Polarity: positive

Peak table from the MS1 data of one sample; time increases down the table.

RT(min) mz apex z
0.29 117.935 4.1e1 -
0.37 145.933 3.7e1 -
0.62 145.927 3.9e1 -
0.67 112.111 8.7e1 -
0.70 129.138 9.7e1 -
0.71 411.918 1.1e2 -
0.71 100.025 9.1e1 -
0.71 468.877 7.1e1 -
0.71 105.003 4.8e1 -
0.71 513.878 4.6e1 -
0.71 105.964 3.9e1 -
0.72 442.875 1.6e2 -
0.72 643.870 1.4e2 -
0.72 556.854 1.4e2 -
0.72 183.963 1.4e2 -
0.72 412.918 1.4e2 -
0.72 398.903 1.4e2 -
0.72 428.894 1.3e2 -
0.72 542.871 1.2e2 1
0.72 526.896 1.2e2 -
0.72 214.914 1.1e2 -
0.72 222.907 1.0e2 -
0.72 270.942 1.0e2 -
0.72 400.905 9.1e1 -
0.72 110.265 9.1e1 -
0.72 296.940 8.4e1 -
0.72 671.831 8.3e1 -
0.72 558.851 8.1e1 -
0.72 110.312 7.9e1 -
0.72 466.863 6.5e1 -
0.72 444.873 6.4e1 -
0.72 770.834 6.4e1 -
0.72 512.883 6.0e1 -
0.72 415.872 5.6e1 -
0.72 900.791 5.4e1 -
0.72 129.024 5.1e1 -
0.72 768.822 5.1e1 -
0.72 514.884 5.0e1 -
0.72 614.874 4.5e1 -
0.72 497.904 4.4e1 -
0.72 115.990 4.0e1 -
0.72 786.802 3.9e1 -
0.72 771.823 3.8e1 -
0.72 899.795 3.8e1 -
0.73 201.973 1.6e2 -
0.73 383.925 1.4e2 -
0.73 524.897 1.3e2 -
0.73 263.931 1.3e2 1
0.73 427.894 1.2e2 -
0.73 541.879 1.1e2 -
0.73 414.884 1.1e2 -
0.73 658.851 1.0e2 -
0.73 672.832 9.7e1 -
0.73 670.834 9.6e1 -
0.73 239.965 9.3e1 -
0.73 216.950 8.8e1 -
0.73 269.945 8.6e1 -
0.73 149.953 8.4e1 -
0.73 525.899 8.3e1 -
0.73 328.895 8.2e1 -
0.73 527.892 7.1e1 -
0.73 267.930 6.9e1 -
0.73 284.924 6.5e1 -
0.73 450.888 5.9e1 -
0.73 132.998 5.5e1 -
0.73 610.876 5.2e1 -
0.73 152.038 5.1e1 -
0.73 297.943 4.6e1 -
0.73 298.938 4.3e1 -
0.73 458.845 3.9e1 -
0.73 116.988 3.7e1 -
0.74 123.040 7.0e1 -
0.75 130.087 8.9e1 -
0.78 223.023 1.1e2 -
0.83 215.071 9.5e1 -
0.84 242.864 1.3e2 -
0.84 187.032 5.1e1 -
0.85 171.014 6.7e1 -
0.85 104.356 1.2e2 -
0.85 105.112 1.2e2 -
0.85 104.402 6.6e1 -
0.86 102.053 1.1e2 -
0.86 120.065 4.8e1 -
0.87 221.027 4.6e1 -
0.87 149.065 4.5e1 -
0.88 298.985 3.7e1 -
0.89 642.971 4.6e1 -
0.90 605.018 6.0e1 -
0.91 246.059 1.5e2 -
0.91 723.189 1.5e2 -
0.91 780.063 1.3e2 -
0.91 887.165 9.8e1 -
0.91 106.049 4.5e1 -
0.92 263.085 1.5e2 -
0.92 740.111 1.5e2 -
0.92 127.039 1.2e2 -
0.92 507.096 1.0e2 -
0.92 261.036 9.7e1 -
0.92 1117.130 6.6e1 -
0.92 163.062 5.8e1 -
0.92 1074.103 4.6e1 -
0.92 174.039 4.1e1 -
0.93 534.149 1.6e2 -
0.93 794.981 1.5e2 -
0.93 344.080 1.4e2 -
0.93 182.032 9.1e1 -
0.93 279.042 8.2e1 -
0.93 782.183 7.5e1 -
0.93 893.182 6.3e1 -
0.93 1290.191 6.2e1 -
0.93 277.100 5.6e1 -
0.93 115.040 4.5e1 -
0.94 545.052 1.5e2 -
0.94 133.059 1.1e2 -
0.94 613.161 1.0e2 -
0.94 515.065 9.9e1 -
0.94 667.131 8.9e1 -
0.94 130.086 8.6e1 -
0.94 145.049 7.9e1 -
0.94 715.029 6.8e1 -
0.94 1191.989 5.4e1 -
0.94 910.199 4.6e1 -
0.94 531.047 3.8e1 -
0.95 1175.059 1.1e2 -
0.95 650.203 9.9e1 -
0.95 931.140 8.2e1 1
0.95 814.187 7.5e1 -
0.95 1047.192 7.4e1 -
0.95 1064.123 7.4e1 -
0.95 813.194 6.1e1 -
0.95 1444.191 5.3e1 -
0.95 304.148 4.7e1 -
0.96 974.196 1.5e2 -
0.96 572.107 6.9e1 -
0.96 976.217 4.7e1 -
0.96 1104.063 1.1e2 -
0.96 233.056 9.0e1 -
0.96 784.201 8.1e1 -
0.96 678.065 4.5e1 -
0.96 265.015 4.2e1 -
0.97 743.032 1.5e2 -
0.97 832.941 1.5e2 -
0.97 745.048 6.4e1 -
0.97 162.020 6.1e1 -
0.97 530.049 5.3e1 -
0.97 721.030 4.9e1 -
0.97 841.007 4.7e1 -
0.97 1012.168 4.5e1 -
0.98 277.029 1.5e2 -
0.98 834.934 8.2e1 -
0.98 721.042 5.4e1 -
0.98 572.099 5.2e1 -
0.98 780.052 5.1e1 -
1.00 277.026 1.6e2 -
1.01 571.877 6.1e1 -
1.04 382.073 9.9e1 -
1.04 495.008 3.7e1 -
1.06 756.070 1.0e2 -
1.07 405.014 3.7e1 -
1.07 251.065 5.5e1 -
1.09 230.989 8.8e1 -
1.09 620.000 3.9e1 -
1.12 332.992 8.8e1 -
1.13 131.035 4.4e1 -
1.17 334.003 7.1e1 -
1.18 310.088 5.3e1 -
1.18 277.022 4.9e1 -
1.23 543.127 6.1e1 -
1.23 177.040 4.9e1 -
1.23 175.024 4.0e1 -
1.24 157.012 4.9e1 -
1.26 177.037 6.0e1 -
1.26 141.018 5.8e1 -
1.29 256.081 6.6e1 -
1.29 124.039 6.4e1 -
1.29 158.959 3.9e1 -
1.30 263.010 8.3e1 -
1.31 277.100 6.9e1 -
1.31 157.014 4.5e1 -
1.32 344.080 6.7e1 -
1.32 382.030 5.6e1 -
1.33 277.029 1.2e2 -
1.33 233.110 6.7e1 -
1.33 356.151 6.5e1 -
1.33 131.089 5.0e1 -
1.33 307.075 4.1e1 -
1.34 277.032 1.2e2 -
1.34 302.133 3.7e1 -
1.35 435.951 5.5e1 -
1.37 113.963 5.9e1 -
1.39 338.101 5.4e1 -
1.41 150.057 1.4e2 -
1.41 158.961 4.3e1 -
1.42 277.029 9.8e1 -
1.43 141.958 8.9e1 -
1.44 150.056 1.5e2 -
1.44 133.031 1.0e2 -
1.45 104.051 4.0e1 -
1.45 615.166 1.2e2 -
1.45 346.044 7.1e1 -
